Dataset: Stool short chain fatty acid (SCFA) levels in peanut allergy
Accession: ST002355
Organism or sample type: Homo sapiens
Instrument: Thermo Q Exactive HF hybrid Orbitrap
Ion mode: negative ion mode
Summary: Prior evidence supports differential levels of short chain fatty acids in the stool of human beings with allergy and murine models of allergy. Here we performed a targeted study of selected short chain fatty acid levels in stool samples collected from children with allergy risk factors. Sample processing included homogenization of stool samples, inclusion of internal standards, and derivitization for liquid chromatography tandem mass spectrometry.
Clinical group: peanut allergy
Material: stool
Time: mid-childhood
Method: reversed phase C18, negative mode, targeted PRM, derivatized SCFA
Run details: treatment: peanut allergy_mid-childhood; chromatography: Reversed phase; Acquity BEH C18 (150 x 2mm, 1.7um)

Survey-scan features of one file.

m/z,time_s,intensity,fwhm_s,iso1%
375.2392,587,1.7e4,4,-
453.2866,587,9.3e3,2,-
187.0382,587,8.0e3,4,-
435.0080,587,7.7e3,2,-
439.2819,587,2.5e4,3,-
256.8464,587,7.9e3,7,-
247.9238,587,7.3e3,3,-
235.8617,588,1.9e4,10,-
216.9927,588,1.5e4,44,-
298.1451,588,1.1e4,2,-
248.0800,588,9.9e3,3,-
442.8944,588,9.6e3,28,-
245.0047,588,8.8e3,7,-
174.9143,588,8.1e3,2,-
346.9977,588,8.1e3,11,-
193.9317,588,1.1e4,70,-
166.0138,588,9.0e3,12,-
329.2337,588,8.7e3,2,-
322.8871,588,7.5e3,2,-
326.0164,588,7.1e3,10,-
212.9105,588,1.1e4,29,-
393.0198,588,1.0e4,21,-
159.8931,588,1.1e4,18,-
188.8871,588,1.0e4,24,-
429.0011,588,7.6e3,3,-
207.9570,588,7.6e3,1,-
471.2426,589,8.8e3,2,-
375.8782,589,8.2e3,2,-
234.9763,589,8.2e3,2,-
184.8892,589,7.4e3,2,-
459.0115,589,7.1e3,2,-
327.0276,589,6.8e3,4,-
329.0071,589,9.5e3,7,-
219.9499,589,8.2e3,2,-
235.9902,589,1.9e4,10,-
230.9871,589,8.0e3,7,-
160.8412,589,7.7e3,5,-
304.9145,590,9.8e3,17,-
446.9064,590,1.3e4,79,-
193.9262,590,8.9e3,12,-
287.9058,590,8.9e3,2,-
221.9027,590,7.5e3,3,-
174.9257,590,6.5e3,3,-
223.9019,590,1.1e4,65,-
228.9027,590,9.8e3,3,-
356.0237,590,9.3e3,4,-
308.9164,590,8.6e3,13,-
212.9977,590,8.6e3,12,-
272.8990,590,7.8e3,5,-
333.9385,590,7.8e3,10,-
321.1207,591,1.6e4,3,-
329.0433,591,8.8e3,11,-
409.0508,591,8.5e3,6,-
321.1571,591,3.0e4,3,-
388.0244,591,2.1e4,3,-
275.1152,591,1.6e4,2,-
183.0050,591,7.4e3,5,-
187.0382,591,7.3e3,7,-
367.9880,591,1.2e4,2,-
377.0244,591,1.1e4,9,-
329.0071,591,9.6e3,20,-
349.0298,591,9.5e3,3,-
242.9895,591,8.1e3,7,-
429.0008,591,7.2e3,1,-
394.9537,591,1.2e4,1,-
236.7588,591,1.1e4,4,-
370.9745,591,1.0e4,2,-
311.8337,591,1.0e4,21,-
475.0226,591,9.8e3,5,-
483.0094,591,7.3e3,2,-
439.2818,592,3.6e4,2,-
316.0941,592,3.0e4,3,-
271.0861,592,3.9e4,3,-
224.9791,592,1.5e4,13,-
174.9981,592,1.5e4,6,-
343.8674,592,1.1e4,43,-
208.0724,592,1.1e4,31,-
197.0027,592,9.6e3,1,-
343.0225,592,9.1e3,2,-
248.9994,592,8.2e3,3,-
272.0924,592,1.3e4,3,-
155.8733,592,1.1e4,10,-
299.0526,592,9.7e3,2,-
312.2480,592,8.9e3,2,-
389.0250,592,7.8e3,2,-
415.0116,592,7.3e3,2,-
219.8452,592,7.3e3,2,-
171.8311,592,3.9e4,7,-
273.0007,592,1.3e4,13,-
243.9469,592,8.4e3,2,-
187.9413,592,8.3e3,4,-
156.8941,592,8.2e3,2,-
174.9143,592,8.1e3,5,-
345.0183,593,1.1e4,21,-
166.9262,593,1.0e4,5,-
248.0800,593,9.4e3,3,-
242.9861,593,8.7e3,4,-
295.0000,593,9.7e3,5,-
273.9185,593,9.7e3,8,-
375.8783,593,7.7e3,2,-
281.0421,593,7.5e3,2,-
459.0115,593,7.0e3,2,-
368.8900,593,9.9e3,15,-
431.0328,593,9.0e3,8,-
392.0049,594,1.1e4,42,-
326.0165,594,9.4e3,5,-
293.0228,594,7.8e3,2,-
449.0239,594,7.6e3,4,-
267.0263,594,1.5e4,72,-
265.0307,594,8.1e3,9,-
443.8658,594,8.8e3,4,-
265.0671,594,8.7e3,3,-
404.9812,594,8.4e3,3,-
224.9212,594,6.9e3,2,-
382.9952,594,1.0e4,5,-
195.0057,594,6.7e3,3,-
234.9342,595,8.4e3,6,-
174.9258,595,7.8e3,1,-
459.0479,595,7.1e3,3,-
187.0182,595,9.9e3,10,-
287.9058,595,9.1e3,3,-
151.0392,595,8.5e3,8,-
308.1255,595,1.2e4,3,-
228.9027,595,8.5e3,10,-
196.9839,595,6.8e3,2,-
235.9908,595,1.9e4,5,-
242.9895,595,8.3e3,10,-
224.9955,596,1.4e4,21,-
375.2393,596,1.4e4,3,-
247.9845,596,9.3e3,11,-
396.9944,596,6.9e3,2,-
301.1560,596,9.4e3,2,-
166.9071,596,7.3e3,2,-
349.0294,596,9.1e3,7,-
230.9884,596,8.7e3,11,-
461.0072,596,8.6e3,4,-
216.9370,596,6.5e3,2,-
251.0926,596,1.1e4,10,-
337.1794,596,1.1e4,1,-
176.9514,596,7.2e3,4,-
207.0047,597,8.7e3,9,-
159.9810,597,8.0e3,1,-
215.0133,597,7.3e3,7,-
328.1305,597,3.0e4,3,-
235.8619,597,1.8e4,5,-
377.0446,597,1.1e4,26,-
174.9973,597,1.0e4,6,-
377.0244,597,1.0e4,3,-
187.9413,597,7.6e3,4,-
174.9146,597,7.5e3,2,-
249.9638,597,7.4e3,2,-
374.1361,597,2.6e4,3,-
168.8355,597,1.1e4,42,-
352.9882,597,9.0e3,33,-
248.0800,597,8.7e3,3,-
364.1075,597,8.7e3,1,-
267.9090,597,8.5e3,6,-
265.0670,597,8.0e3,3,-
257.0217,597,6.7e3,2,-
359.0116,597,6.4e3,2,-
331.0799,598,2.4e4,3,-
262.9954,598,1.5e4,11,-
164.9280,598,1.2e4,5,-
251.0313,598,1.2e4,49,-
165.8936,598,1.1e4,32,-
166.9261,598,1.1e4,8,-
299.0526,598,8.7e3,2,-
375.8782,598,8.5e3,5,-
396.9944,598,8.4e3,2,-
261.0003,598,7.0e3,4,-
217.0091,598,6.7e3,3,-
171.8311,598,4.0e4,2,-
399.0012,598,1.3e4,3,-
443.3131,598,9.8e3,1,-
367.0237,598,9.8e3,7,-
186.9983,598,7.9e3,4,-
392.9996,598,6.4e3,2,-
303.2179,598,1.2e4,3,-
397.0106,598,9.9e3,5,-
282.9539,598,9.9e3,6,-
289.0277,598,8.2e3,3,-
185.0272,598,7.2e3,2,-
208.9840,598,7.2e3,6,-
265.8901,598,1.1e4,7,-
214.9935,598,1.0e4,11,-
281.0419,598,8.1e3,3,-
330.8995,598,8.1e3,6,-
459.0478,598,7.9e3,6,-
483.0089,598,7.4e3,3,-
353.0929,599,1.9e4,3,-
270.9814,599,1.3e4,10,-
407.0353,599,7.7e3,6,-
307.0874,599,1.7e4,3,-
242.1761,599,8.3e3,8,-
196.9466,599,7.5e3,2,-
171.8309,599,3.9e4,3,-
247.0200,599,1.1e4,63,-
453.0806,599,8.1e3,2,-
327.0278,599,7.7e3,4,-
293.0226,599,7.5e3,3,-
